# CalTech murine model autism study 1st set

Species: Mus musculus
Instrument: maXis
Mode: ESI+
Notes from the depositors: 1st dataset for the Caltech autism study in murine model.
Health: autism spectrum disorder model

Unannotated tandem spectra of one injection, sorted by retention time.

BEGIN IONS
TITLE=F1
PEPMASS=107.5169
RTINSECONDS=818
104.021 62
98.995 34
95.013 19
93.021 36
89.999 27
86.006 34
82.997 23
81.997 17
77.003 100
END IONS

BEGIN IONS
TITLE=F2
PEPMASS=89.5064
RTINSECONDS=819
87.004 100
86.006 7
82.996 6
77.998 30
77.002 3
END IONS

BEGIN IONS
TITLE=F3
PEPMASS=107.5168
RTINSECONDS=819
105.999 47
97.951 25
95.011 100
93.020 38
90.948 37
88.951 18
88.933 33
86.006 42
85.988 58
84.013 37
83.007 45
77.001 35
END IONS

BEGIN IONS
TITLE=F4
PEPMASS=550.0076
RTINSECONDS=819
538.492 8
527.999 5
527.491 15
526.989 100
525.992 7
519.113 6
470.982 7
401.857 7
342.849 6
319.927 7
166.939 6
134.974 7
133.969 24
115.959 28
END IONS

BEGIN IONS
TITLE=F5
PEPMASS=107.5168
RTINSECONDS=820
97.953 38
93.018 43
90.011 40
89.931 30
86.009 75
84.015 54
77.000 35
75.011 100
END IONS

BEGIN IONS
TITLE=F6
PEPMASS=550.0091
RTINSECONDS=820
538.499 13
528.496 6
528.003 11
527.493 13
526.996 100
525.991 9
518.000 6
477.890 4
473.911 4
436.777 5
383.840 4
247.932 6
133.970 6
115.958 13
END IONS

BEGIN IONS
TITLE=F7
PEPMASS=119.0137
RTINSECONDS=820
119.014 10
116.037 6
116.000 5
113.963 20
113.943 6
112.977 10
108.013 100
107.034 5
107.015 9
101.984 5
99.007 5
94.944 5
90.946 9
88.954 5
END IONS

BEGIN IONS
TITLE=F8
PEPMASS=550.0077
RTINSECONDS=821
538.494 7
527.991 13
527.493 23
526.992 100
525.989 7
508.989 4
502.562 5
446.928 6
356.141 6
229.920 11
184.951 6
133.968 7
115.959 32
113.966 6
END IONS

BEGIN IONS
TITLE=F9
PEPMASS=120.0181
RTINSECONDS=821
113.982 6
113.962 17
113.947 8
112.979 11
111.969 10
109.017 15
108.041 5
108.015 100
107.990 8
99.007 10
98.012 8
97.009 13
89.962 5
74.952 4
END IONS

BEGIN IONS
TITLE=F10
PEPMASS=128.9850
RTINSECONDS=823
127.011 7
125.936 6
119.018 13
118.942 32
117.005 100
115.942 14
115.014 8
114.971 6
113.060 8
106.006 10
100.990 15
88.991 8
88.951 5
86.975 7
END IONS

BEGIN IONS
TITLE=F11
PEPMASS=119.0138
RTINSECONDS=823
119.013 20
114.023 10
113.962 46
112.978 9
108.915 11
108.014 100
107.042 15
107.015 25
104.939 10
99.010 17
98.007 12
97.016 10
95.011 14
85.947 10
END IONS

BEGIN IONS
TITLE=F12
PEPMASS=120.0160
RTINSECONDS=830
118.014 8
117.013 12
114.982 6
114.952 6
113.963 27
112.977 17
111.963 8
109.017 15
108.014 100
100.860 8
99.009 17
89.961 8
87.003 6
82.995 7
END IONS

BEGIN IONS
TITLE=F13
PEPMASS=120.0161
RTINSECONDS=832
118.008 7
117.042 8
114.982 13
113.964 36
112.980 14
111.968 36
109.012 31
108.014 100
97.952 8
97.025 7
97.007 14
96.008 7
85.007 7
75.004 7
END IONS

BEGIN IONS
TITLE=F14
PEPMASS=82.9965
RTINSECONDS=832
82.997 36
81.015 36
78.078 28
78.000 100
77.000 67
END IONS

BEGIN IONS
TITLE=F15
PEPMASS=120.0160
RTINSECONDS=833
117.013 7
114.978 6
113.961 21
112.977 16
111.968 12
109.013 13
108.015 100
107.982 4
103.940 4
99.010 22
97.952 5
96.010 5
89.963 3
76.001 4
END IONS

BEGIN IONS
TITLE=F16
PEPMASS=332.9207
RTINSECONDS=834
310.914 30
309.943 24
309.910 100
309.878 26
308.907 33
306.921 30
305.937 27
281.913 36
272.897 23
263.902 37
245.893 24
229.895 20
218.868 23
202.893 20
END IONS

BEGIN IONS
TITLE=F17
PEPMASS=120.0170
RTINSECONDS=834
118.014 15
117.012 6
114.981 7
114.018 8
113.963 44
112.979 15
111.968 15
108.015 100
102.095 7
100.029 8
99.009 11
96.009 31
87.003 8
75.947 6
END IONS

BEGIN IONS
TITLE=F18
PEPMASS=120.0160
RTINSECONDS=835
118.012 9
116.972 9
113.964 40
112.979 60
111.969 33
109.016 10
108.014 100
106.025 12
105.014 10
100.012 9
99.950 13
98.973 14
97.955 9
97.014 11
END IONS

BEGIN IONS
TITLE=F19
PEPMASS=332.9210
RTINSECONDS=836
309.910 94
308.900 100
308.865 22
307.922 22
290.883 37
281.913 29
254.954 21
254.887 24
236.881 29
222.901 25
218.870 66
208.882 26
187.892 20
186.879 29
END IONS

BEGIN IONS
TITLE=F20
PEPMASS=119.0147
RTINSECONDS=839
113.963 22
112.981 9
111.950 6
109.014 8
108.013 100
107.020 13
100.945 11
100.936 9
99.013 7
97.004 10
96.010 16
94.943 6
85.941 7
76.932 12
END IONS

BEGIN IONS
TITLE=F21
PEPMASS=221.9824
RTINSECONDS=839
199.956 16
188.936 13
182.984 76
180.995 18
159.968 33
158.013 13
157.973 14
149.994 14
141.958 100
140.961 18
139.964 31
133.068 13
97.969 39
95.974 21
END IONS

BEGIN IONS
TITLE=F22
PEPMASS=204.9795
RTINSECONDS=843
204.977 37
185.983 20
181.988 27
176.981 72
175.997 20
175.976 22
164.997 19
158.975 100
150.963 19
142.952 28
134.973 17
132.957 41
131.957 31
121.964 22
END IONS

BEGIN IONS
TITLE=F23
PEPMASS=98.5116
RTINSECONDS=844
96.008 37
93.000 4
92.004 4
91.955 3
90.978 3
90.948 9
90.009 3
89.910 3
88.002 6
87.953 3
87.004 100
86.006 7
82.995 7
77.999 43
END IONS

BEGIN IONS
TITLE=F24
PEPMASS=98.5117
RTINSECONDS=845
96.009 49
95.987 4
95.014 5
89.007 12
88.004 24
87.084 6
87.004 100
86.005 21
82.997 7
80.099 4
77.999 74
END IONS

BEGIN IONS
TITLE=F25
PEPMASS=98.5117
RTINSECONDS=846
97.007 12
96.008 38
95.082 3
89.964 5
88.953 3
88.003 12
87.004 100
86.006 15
83.997 5
82.995 7
81.999 5
81.959 4
77.997 31
76.999 7
END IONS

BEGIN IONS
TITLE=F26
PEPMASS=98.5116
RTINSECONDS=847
97.010 14
96.995 5
96.008 19
95.010 6
90.947 5
90.008 19
88.950 3
88.007 7
87.065 7
87.004 100
86.005 7
81.998 9
80.008 6
77.998 58
END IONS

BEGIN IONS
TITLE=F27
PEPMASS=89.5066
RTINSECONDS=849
87.004 100
86.006 15
82.997 9
77.998 37
77.001 3
END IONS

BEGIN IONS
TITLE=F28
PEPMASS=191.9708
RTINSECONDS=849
191.969 100
176.982 14
176.002 11
173.959 66
155.980 12
150.936 31
150.008 13
148.976 14
147.039 11
144.956 11
142.954 26
132.959 29
116.962 17
100.968 10
END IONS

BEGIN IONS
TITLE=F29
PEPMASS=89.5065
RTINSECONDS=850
87.004 100
86.006 9
82.996 4
77.998 25
END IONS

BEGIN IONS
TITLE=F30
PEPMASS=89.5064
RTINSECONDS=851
87.004 100
86.007 11
82.997 10
77.999 37
77.002 6
END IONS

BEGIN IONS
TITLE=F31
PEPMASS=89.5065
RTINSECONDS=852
87.004 100
86.007 9
82.996 9
77.998 31
END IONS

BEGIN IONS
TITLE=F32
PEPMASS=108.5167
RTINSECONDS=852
106.006 8
98.014 9
96.008 16
90.006 8
88.947 5
87.003 100
86.972 4
86.006 7
82.997 14
82.013 7
77.998 60
77.000 7
END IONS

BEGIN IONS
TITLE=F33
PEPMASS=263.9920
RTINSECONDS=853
250.947 14
223.004 14
221.983 99
217.981 13
208.031 13
203.967 30
193.984 39
176.982 11
175.974 100
158.969 18
157.966 17
132.958 15
116.980 18
90.948 11
END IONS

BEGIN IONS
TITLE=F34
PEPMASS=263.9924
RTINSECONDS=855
262.147 18
221.981 57
204.992 14
203.967 48
202.000 14
191.970 25
179.002 15
175.973 100
174.907 15
160.952 14
158.984 21
157.964 19
154.958 14
149.962 41
END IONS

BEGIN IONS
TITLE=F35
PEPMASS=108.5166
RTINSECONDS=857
99.945 13
99.010 33
98.973 11
96.998 20
96.008 20
91.999 16
90.944 16
87.003 100
77.993 17
END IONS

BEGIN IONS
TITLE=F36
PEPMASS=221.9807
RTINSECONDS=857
182.982 26
181.035 18
177.979 16
169.110 14
167.992 14
159.968 28
157.968 20
149.132 15
142.954 29
141.960 100
134.927 15
116.987 14
98.975 15
97.967 33
END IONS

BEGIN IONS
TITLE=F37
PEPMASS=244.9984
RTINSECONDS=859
222.989 28
221.982 56
206.959 18
204.980 74
176.986 32
175.976 100
172.975 18
158.979 38
157.966 46
156.977 37
149.958 22
147.965 19
113.961 20
98.975 19
END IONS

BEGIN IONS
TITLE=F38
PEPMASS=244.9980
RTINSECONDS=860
222.985 34
221.982 71
204.979 100
203.977 38
202.976 23
193.985 23
176.981 60
175.974 33
172.979 22
158.974 77
157.965 36
156.977 23
142.953 19
132.958 28
END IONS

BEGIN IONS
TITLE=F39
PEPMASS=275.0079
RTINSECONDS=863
254.872 16
233.987 52
215.986 15
214.993 38
209.985 32
208.996 16
191.972 66
186.974 15
174.967 30
173.957 100
172.972 27
155.975 22
142.953 29
132.959 24
END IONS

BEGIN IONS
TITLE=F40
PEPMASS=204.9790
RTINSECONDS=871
204.981 42
187.115 17
183.024 20
176.983 73
175.982 31
165.013 16
163.016 17
158.975 100
158.013 18
157.971 15
150.967 18
145.008 16
132.956 17
107.083 15
END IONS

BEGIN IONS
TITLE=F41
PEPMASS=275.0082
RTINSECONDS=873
234.002 17
233.974 40
233.894 11
214.989 57
208.016 14
203.960 12
191.973 56
176.047 11
174.963 16
173.959 100
171.971 11
155.975 58
132.957 38
116.072 11
END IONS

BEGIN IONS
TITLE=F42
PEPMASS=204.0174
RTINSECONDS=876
187.240 11
176.985 100
175.972 24
174.993 13
163.015 29
161.963 32
158.975 83
157.969 12
150.971 18
137.036 11
132.961 37
131.956 12
121.966 27
116.919 11
END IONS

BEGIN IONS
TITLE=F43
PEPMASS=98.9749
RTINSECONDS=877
98.976 100
97.010 8
90.949 7
86.966 5
END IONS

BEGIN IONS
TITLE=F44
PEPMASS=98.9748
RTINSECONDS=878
98.976 100
90.945 5
88.004 6
87.004 23
END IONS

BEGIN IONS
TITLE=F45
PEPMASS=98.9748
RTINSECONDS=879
98.975 100
87.002 3
END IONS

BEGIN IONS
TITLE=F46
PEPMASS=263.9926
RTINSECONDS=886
253.951 14
252.941 15
221.981 100
205.041 15
203.969 24
175.981 27
158.965 19
157.965 58
149.961 30
147.963 21
141.072 14
131.949 23
115.924 15
86.956 14
END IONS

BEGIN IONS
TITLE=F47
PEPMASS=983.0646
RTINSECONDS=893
924.007 10
923.026 16
922.993 16
922.010 100
921.906 5
921.734 6
789.993 12
770.815 4
677.981 5
565.958 6
531.409 4
420.883 4
360.925 4
321.934 6
END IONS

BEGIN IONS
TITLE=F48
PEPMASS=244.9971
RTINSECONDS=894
222.988 63
221.976 37
204.984 60
203.974 34
177.010 25
176.980 59
175.977 34
158.974 100
157.980 16
157.966 16
151.988 15
135.003 16
128.986 17
120.974 14
END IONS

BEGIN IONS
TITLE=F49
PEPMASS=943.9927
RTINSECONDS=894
922.023 93
886.687 87
876.579 77
871.888 87
789.012 77
763.005 73
737.136 80
621.862 90
600.334 77
599.854 100
586.698 70
407.321 83
400.930 83
129.056 67
END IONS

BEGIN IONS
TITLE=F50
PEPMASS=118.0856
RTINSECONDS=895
118.086 100
98.970 17
END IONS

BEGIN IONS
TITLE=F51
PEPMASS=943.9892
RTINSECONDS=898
943.986 100
826.013 7
823.309 8
754.303 9
712.721 10
643.684 10
614.160 8
561.694 11
521.039 8
495.735 9
464.805 10
451.408 9
436.793 10
409.953 10
END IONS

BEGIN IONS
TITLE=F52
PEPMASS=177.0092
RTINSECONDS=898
175.095 11
175.044 19
159.970 10
157.973 21
153.959 9
150.971 13
142.959 9
132.957 36
131.914 10
130.066 11
116.973 14
100.992 18
98.975 100
84.957 9
END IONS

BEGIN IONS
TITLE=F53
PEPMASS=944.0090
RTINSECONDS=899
841.261 52
754.863 75
745.238 63
740.537 58
730.730 52
678.956 52
562.089 98
544.742 80
534.810 58
518.805 83
512.355 65
460.893 55
275.930 100
132.991 50
END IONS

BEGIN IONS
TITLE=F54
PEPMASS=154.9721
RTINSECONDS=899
150.970 38
143.955 6
142.954 70
141.960 4
132.957 100
130.965 8
129.994 7
128.022 5
111.985 44
108.952 5
100.941 8
98.976 8
94.991 4
90.947 18
END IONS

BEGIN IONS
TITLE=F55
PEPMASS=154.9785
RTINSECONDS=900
150.968 65
148.971 5
142.954 68
140.955 5
133.958 6
132.957 100
130.962 5
129.995 16
114.949 5
111.986 25
100.943 17
98.974 9
90.948 22
88.954 6
END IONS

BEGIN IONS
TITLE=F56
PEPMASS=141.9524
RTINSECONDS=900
134.993 7
133.946 7
132.958 31
130.959 5
128.937 7
121.006 6
118.944 15
116.985 9
112.965 6
101.006 6
100.942 12
98.975 100
97.965 16
97.098 7
END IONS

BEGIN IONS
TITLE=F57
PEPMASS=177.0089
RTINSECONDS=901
165.006 16
157.967 21
153.982 24
150.965 44
142.963 15
137.964 15
133.967 15
132.955 52
126.965 20
119.017 16
104.013 15
100.944 18
98.974 100
84.959 29
END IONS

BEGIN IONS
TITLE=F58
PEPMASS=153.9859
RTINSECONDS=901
152.107 5
152.060 11
150.965 19
143.947 5
142.951 34
134.960 6
132.956 100
131.972 7
130.960 19
111.983 40
101.056 5
100.943 27
90.948 15
88.952 4
END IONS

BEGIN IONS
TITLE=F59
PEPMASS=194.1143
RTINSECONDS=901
194.118 39
173.979 76
171.986 21
168.922 17
155.972 100
153.978 23
150.968 27
142.952 58
132.959 75
130.049 19
129.993 20
111.982 46
100.943 25
90.945 34
END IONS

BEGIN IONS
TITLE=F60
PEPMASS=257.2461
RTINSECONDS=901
214.985 19
209.976 19
196.999 25
192.978 16
191.970 66
173.984 80
173.959 70
156.979 15
155.972 100
150.970 18
142.953 29
132.955 29
100.942 23
98.974 24
END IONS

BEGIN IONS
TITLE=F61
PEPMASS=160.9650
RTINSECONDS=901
143.956 8
142.958 5
141.957 6
134.995 10
128.962 9
128.918 5
118.941 10
116.985 8
116.965 5
105.037 5
102.970 13
100.971 5
98.975 100
90.945 9
END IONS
